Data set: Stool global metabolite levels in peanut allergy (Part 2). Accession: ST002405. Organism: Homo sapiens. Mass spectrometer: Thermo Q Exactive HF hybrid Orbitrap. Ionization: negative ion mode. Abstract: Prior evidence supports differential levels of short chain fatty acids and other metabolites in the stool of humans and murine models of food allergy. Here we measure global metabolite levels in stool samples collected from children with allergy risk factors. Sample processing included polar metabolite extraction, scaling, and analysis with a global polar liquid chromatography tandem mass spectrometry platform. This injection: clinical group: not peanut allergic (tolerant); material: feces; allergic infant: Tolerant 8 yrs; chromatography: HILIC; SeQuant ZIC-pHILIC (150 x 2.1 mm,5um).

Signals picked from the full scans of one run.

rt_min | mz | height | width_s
27.71 | 179.9289 | 4.7e4 | 22
27.73 | 74.9666 | 1.5e5 | 10
27.73 | 97.9827 | 1.5e5 | 18
27.73 | 255.2327 | 1.3e5 | 5
27.73 | 139.9450 | 9.7e4 | 30
27.73 | 382.8436 | 9.6e4 | 28
27.73 | 281.2486 | 9.4e4 | 5
27.73 | 240.8570 | 8.8e4 | 20
27.73 | 236.7960 | 7.5e4 | 24
27.73 | 183.9647 | 6.1e4 | 33
27.75 | 536.7299 | 1.7e5 | 20
27.75 | 172.9252 | 4.9e4 | 30
27.75 | 101.9588 | 4.8e4 | 18
27.75 | 117.0184 | 4.7e4 | 5
27.75 | 202.9011 | 4.6e4 | 17
27.77 | 182.9096 | 9.0e4 | 27
27.77 | 500.7720 | 6.5e4 | 18
27.77 | 117.9539 | 5.8e4 | 27
27.77 | 95.9679 | 4.5e4 | 16
27.79 | 160.9116 | 2.5e5 | 30
27.79 | 160.9847 | 2.0e5 | 8
27.79 | 261.9088 | 7.7e4 | 29
27.79 | 92.0205 | 7.4e4 | 18
27.79 | 111.0189 | 7.1e4 | 15
27.79 | 87.0076 | 6.5e4 | 70
27.79 | 300.3498 | 5.1e4 | 6
27.81 | 116.9809 | 2.2e5 | 11
27.81 | 322.8413 | 8.5e4 | 27
27.81 | 101.0596 | 7.5e4 | 17
27.81 | 198.8525 | 7.1e4 | 19
27.81 | 278.8515 | 6.6e4 | 25
27.81 | 145.9489 | 5.0e4 | 18
27.81 | 199.1698 | 4.6e4 | 34
27.83 | 200.9413 | 1.9e5 | 47
27.83 | 100.9636 | 7.8e4 | 10
27.83 | 144.9538 | 7.7e4 | 19
27.83 | 360.7972 | 5.0e4 | 24
27.83 | 233.1543 | 4.5e4 | 35
27.85 | 222.8848 | 1.8e5 | 33
27.85 | 156.9388 | 1.7e5 | 48
27.85 | 116.0708 | 1.5e5 | 13
27.85 | 254.8625 | 1.4e5 | 34
27.85 | 89.0387 | 7.5e4 | 29
27.85 | 256.8702 | 5.6e4 | 6
27.85 | 161.9566 | 5.2e4 | 30
27.85 | 96.9880 | 4.9e4 | 24
27.87 | 172.9164 | 3.1e5 | 47
27.87 | 89.0079 | 7.9e4 | 12
27.87 | 140.0050 | 7.2e4 | 19
27.89 | 117.9620 | 1.1e5 | 19
27.89 | 74.9667 | 7.6e4 | 11
27.89 | 129.0549 | 6.2e4 | 46
27.89 | 140.9387 | 4.8e4 | 29
27.89 | 93.0178 | 4.5e4 | 7
27.91 | 101.0234 | 5.1e4 | 11
27.91 | 145.0974 | 4.6e4 | 9
27.97 | 101.0598 | 7.1e4 | 14
27.97 | 111.0190 | 5.5e4 | 19
27.99 | 164.0710 | 5.4e4 | 81
27.99 | 165.0551 | 4.4e4 | 33
28.02 | 91.0388 | 1.0e5 | 14
28.02 | 93.0179 | 4.5e4 | 10
28.06 | 89.0082 | 7.7e4 | 18
28.10 | 101.0597 | 9.0e4 | 22
28.10 | 89.0084 | 6.3e4 | 12
28.12 | 128.0345 | 5.4e4 | 26
28.21 | 90.0267 | 1.2e5 | 525
28.23 | 162.9393 | 5.0e4 | 29
28.32 | 111.0190 | 4.7e4 | 24
28.37 | 93.0178 | 4.9e4 | 35
28.39 | 204.9128 | 1.7e5 | 40
28.39 | 89.0082 | 6.4e4 | 20
28.41 | 244.9054 | 4.8e4 | 39
28.46 | 89.0382 | 6.0e4 | 20
28.50 | 91.0389 | 1.1e5 | 50
28.57 | 101.0234 | 4.7e4 | 13
28.63 | 74.9927 | 1.9e5 | 41
28.68 | 89.0384 | 6.2e4 | 5
28.68 | 89.0078 | 5.4e4 | 5
28.76 | 121.0286 | 1.7e5 | 83
28.76 | 89.0083 | 6.4e4 | 12
28.90 | 89.0386 | 6.7e4 | 15
28.94 | 101.0598 | 8.2e4 | 49
28.96 | 74.9927 | 2.0e5 | 16
28.99 | 89.0388 | 6.1e4 | 7
28.99 | 111.0191 | 5.3e4 | 42
29.07 | 89.0079 | 6.5e4 | 17
29.12 | 91.0388 | 1.1e5 | 31
29.23 | 74.9927 | 2.1e5 | 39
29.34 | 120.9715 | 4.6e4 | 13
29.38 | 89.0387 | 6.7e4 | 8
29.38 | 129.0549 | 5.2e4 | 61
29.45 | 101.0598 | 7.7e4 | 41
29.45 | 89.0382 | 5.7e4 | 7
29.45 | 120.9715 | 4.5e4 | 6
29.48 | 91.0388 | 9.9e4 | 10
29.48 | 89.0079 | 6.2e4 | 8
29.57 | 89.0386 | 6.6e4 | 8
29.57 | 89.0085 | 5.6e4 | 9
29.57 | 120.9715 | 4.7e4 | 20
29.59 | 93.0178 | 4.8e4 | 19
29.68 | 89.0384 | 6.5e4 | 7
29.74 | 91.0388 | 1.1e5 | 11
29.81 | 91.0388 | 9.5e4 | 7
29.90 | 121.0287 | 1.3e5 | 5
